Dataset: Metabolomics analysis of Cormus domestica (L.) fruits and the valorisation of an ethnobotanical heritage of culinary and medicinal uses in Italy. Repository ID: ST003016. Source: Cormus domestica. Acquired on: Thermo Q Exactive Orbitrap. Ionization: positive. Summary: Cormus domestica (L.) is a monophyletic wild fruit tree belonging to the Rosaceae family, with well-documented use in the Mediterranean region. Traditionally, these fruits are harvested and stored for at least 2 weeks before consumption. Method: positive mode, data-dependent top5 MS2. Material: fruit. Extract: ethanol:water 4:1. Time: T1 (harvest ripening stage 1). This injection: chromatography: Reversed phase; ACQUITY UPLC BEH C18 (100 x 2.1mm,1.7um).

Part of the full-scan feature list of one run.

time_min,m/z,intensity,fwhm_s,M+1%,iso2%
9.26,383.2766,5.8e5,3,-,-
9.27,306.2790,6.1e6,3,-,-
9.27,309.2035,2.7e6,4,19,-
9.27,141.9584,2.5e6,7,-,-
9.27,281.1722,1.5e6,5,-,-
9.27,259.1902,5.4e5,3,-,-
9.28,330.2637,4.3e6,5,21,-
9.28,295.2266,3.9e6,4,19,-
9.28,219.1741,1.3e6,4,-,-
9.28,256.2633,1.3e6,4,-,-
9.28,277.2149,1.1e6,8,-,-
9.28,357.2011,1.1e6,5,-,-
9.28,393.2609,1.1e6,9,-,-
9.28,309.2420,6.4e5,8,-,-
9.28,155.1428,5.8e5,6,-,-
9.30,227.1640,1.8e6,4,-,-
9.30,316.3208,1.3e6,3,-,-
9.30,195.1379,8.1e5,5,-,-
9.31,191.0853,4.1e6,3,17,-
9.31,277.1198,1.3e6,3,-,-
9.31,292.2245,7.7e5,5,-,-
9.31,271.2266,6.7e5,10,-,-
9.33,221.1508,2.1e6,3,-,-
9.33,225.1822,1.0e6,3,-,-
9.33,457.2769,8.4e5,3,-,-
9.33,104.1068,7.0e5,6,-,-
9.34,141.9584,2.3e6,12,-,-
9.34,349.2347,1.8e6,5,-,-
9.34,289.2136,1.5e6,4,-,-
9.34,338.2663,1.1e6,5,-,-
9.34,187.1327,9.9e5,8,-,-
9.34,327.2513,5.3e5,14,-,-
9.35,163.0752,4.4e6,5,9,-
9.35,273.1460,3.6e6,4,16,-
9.35,379.2452,2.4e6,4,24,-
9.35,318.3154,2.4e6,3,-,-
9.35,381.2609,1.8e6,10,20,-
9.35,343.1538,1.4e6,6,-,-
9.35,185.0571,1.2e6,3,-,-
9.35,267.2317,7.8e5,5,-,-
9.35,360.1801,5.3e5,4,-,-
9.37,195.1017,3.1e6,3,-,-
9.37,487.3414,1.9e6,4,28,-
9.37,200.2007,1.8e6,3,-,-
9.37,177.0910,6.2e5,6,-,-
9.38,161.0959,3.2e6,6,14,-
9.38,255.1927,1.9e6,6,-,-
9.38,349.1409,1.0e6,3,-,-
9.38,469.3309,1.0e6,3,-,-
9.39,201.0884,4.0e6,3,-,-
9.39,159.1166,2.8e6,3,11,-
9.39,305.1507,1.3e6,3,-,-
9.39,177.1272,1.3e6,3,-,-
9.39,284.2218,1.1e6,3,-,-
9.39,175.1115,1.0e6,3,-,-
9.39,312.2531,8.2e5,3,-,-
9.39,193.1225,7.3e5,6,-,-
9.41,273.1823,1.3e6,6,-,-
9.41,296.2583,9.4e5,4,-,-
9.42,173.9848,3.7e6,67,-,-
9.42,255.2427,1.4e6,3,-,-
9.42,251.1639,1.2e6,4,-,-
9.42,137.0595,5.9e5,6,-,-
9.43,346.3101,7.3e5,3,-,-
9.43,421.2922,5.5e5,35,-,-
9.45,181.0493,6.3e6,4,-,-
9.45,579.2924,6.1e6,2,-,-
9.45,317.1147,4.5e6,3,-,-
9.45,324.2166,3.0e6,2,-,-
9.45,338.2321,2.9e6,4,-,-
9.45,363.1110,1.5e6,2,-,-
9.45,369.1280,1.3e6,3,-,-
9.45,223.0961,1.1e6,3,-,-
9.45,511.3393,8.8e5,3,-,-
9.45,361.1982,8.6e5,3,-,-
9.45,191.1428,8.3e5,6,-,-
9.45,135.0802,7.7e5,4,-,-
9.46,286.2738,1.3e6,3,-,-
9.46,278.2477,9.2e5,4,-,-
9.47,349.2710,4.7e6,4,21,-
9.47,280.2610,4.5e6,4,-,-
9.47,333.2032,1.1e6,5,-,-
9.47,211.1091,9.0e5,6,-,-
9.47,309.2785,7.9e5,4,-,-
9.49,313.1431,2.4e6,4,-,-
9.49,98.9840,1.3e6,8,-,-
9.49,291.1930,1.3e6,7,-,-
9.50,318.2401,4.4e6,6,21,-
9.50,326.2453,1.8e6,4,-,-
9.50,295.1668,1.5e6,3,-,-
9.50,296.2582,1.5e6,3,-,-
9.50,271.2200,1.3e6,2,-,-
9.50,329.3158,6.8e5,3,-,-
9.51,338.2663,5.0e6,3,19,14
9.53,324.2165,4.8e6,4,-,-
9.53,338.2320,4.1e6,4,19,-
9.53,259.1902,2.8e6,4,-,-
9.53,363.1111,2.8e6,3,-,-
9.53,369.1282,2.4e6,3,-,-
9.53,141.9584,2.4e6,5,-,-
9.53,310.2351,2.2e6,4,-,-
9.53,121.0283,1.4e6,4,-,-
9.53,387.0776,1.3e6,5,-,-
9.53,323.2192,1.1e6,6,-,-
9.53,310.2007,1.1e6,4,-,-
9.53,307.2244,9.1e5,7,-,-
9.53,352.2476,7.4e5,3,-,-
9.53,379.0833,7.3e5,4,-,-
9.53,403.2815,7.2e5,5,-,-
9.53,407.2039,6.9e5,3,-,-
9.54,377.2659,2.5e6,9,19,-
9.54,191.1792,1.3e6,6,-,-
9.54,283.1878,7.6e5,3,-,-
9.55,251.2003,6.1e6,4,-,-
9.55,347.2553,1.5e6,5,-,-
9.55,355.2838,5.7e5,10,-,-
9.57,346.3100,1.5e6,3,-,-
9.57,339.2505,8.7e5,4,-,-
9.58,315.1934,2.1e6,4,-,-
9.59,348.3258,5.1e6,3,21,-
9.59,91.0543,2.5e6,3,-,-
9.59,265.1771,1.6e6,6,-,-
9.59,293.2448,1.2e6,6,-,-
9.59,359.2550,8.9e5,3,-,-
9.59,240.2682,8.5e5,3,-,-
9.59,172.9877,6.3e5,40,-,-
9.61,317.2086,4.7e6,4,19,-
9.61,277.2161,4.6e6,3,20,-
9.61,361.2217,3.4e6,4,-,-
9.61,378.2488,1.1e6,3,-,-
9.61,495.3446,8.5e5,4,-,-
9.61,261.1825,6.1e5,5,-,-
9.62,222.1826,4.7e6,3,-,-
9.62,293.1721,3.2e6,3,-,-
9.62,291.1930,1.8e6,4,-,-
9.62,333.2033,1.6e6,3,-,-
9.63,293.2087,5.8e6,4,17,-
9.63,295.1878,4.0e6,3,-,-
9.63,285.2423,2.7e6,4,-,-
9.63,141.9584,2.2e6,6,-,-
9.63,271.2266,1.6e6,4,-,-
9.63,273.2057,1.3e6,3,-,-
9.65,366.2919,8.7e5,16,-,-
9.67,473.3621,1.6e6,4,-,-
9.67,287.1980,1.6e6,3,-,-
9.67,275.1980,7.6e5,5,-,-
9.67,423.3080,7.0e5,7,-,-
9.67,297.2038,6.9e5,5,-,-
9.69,365.2660,3.9e6,6,20,-
9.70,311.2191,4.8e6,4,-,-
9.70,279.1929,3.8e6,4,16,-
9.70,257.2109,1.9e6,4,-,-
9.70,217.1043,1.0e6,51,-,-
9.71,340.2820,6.6e6,4,-,-
9.71,303.1694,1.8e6,3,-,-
9.71,235.1664,1.5e6,3,-,-
9.71,185.1144,1.4e6,53,-,-
9.71,103.1309,5.1e5,52,-,-
9.71,347.2190,5.1e5,6,-,-
9.73,313.2736,2.6e6,4,-,-
9.73,141.9584,2.0e6,4,-,-
9.73,299.2579,1.6e6,4,-,-
9.73,265.1772,1.5e6,3,-,-
9.73,173.0782,1.3e6,52,-,-
9.73,281.2473,1.2e6,6,-,-
9.73,379.2817,1.1e6,5,-,-
9.73,305.2447,8.8e5,17,-,-
9.73,339.2505,7.1e5,4,-,-
9.73,298.2739,7.0e5,4,-,-
9.73,425.2872,6.0e5,9,-,-
9.73,343.2227,5.2e5,4,-,-
9.73,263.2368,5.1e5,4,-,-
9.74,320.2558,5.7e6,4,19,-
9.74,157.0833,1.7e6,52,-,-
9.74,167.0311,5.0e5,197,-,-
9.75,310.2375,3.6e6,2,-,-
9.75,280.2634,1.8e6,4,-,-
9.75,342.3000,1.6e6,4,-,-
9.75,255.2317,1.4e6,6,-,-
9.75,311.1617,1.3e6,5,-,-
9.75,107.0490,1.2e6,3,-,-
9.75,369.2610,8.1e5,3,-,-
9.75,419.3131,7.6e5,3,-,-
9.75,265.2137,7.4e5,5,-,-
9.77,290.2325,5.6e6,3,-,-
9.77,361.2710,4.4e6,4,23,-
9.77,305.1309,3.3e6,4,-,-
9.77,339.2892,3.3e6,4,-,-
9.77,231.1589,2.9e6,3,-,-
9.77,291.1929,2.8e6,4,-,-
9.77,104.1068,1.8e6,3,-,-
9.77,349.2346,1.8e6,9,-,-
9.77,139.1116,1.6e6,3,-,-
9.77,345.2034,1.5e6,5,-,-
9.77,318.2637,1.0e6,6,-,-
9.77,228.2320,9.8e5,5,-,-
9.77,121.1010,8.0e5,5,-,-
9.77,255.1928,6.4e5,3,-,-
9.77,391.2453,5.5e5,7,-,-
9.77,407.2765,5.1e5,12,-,-
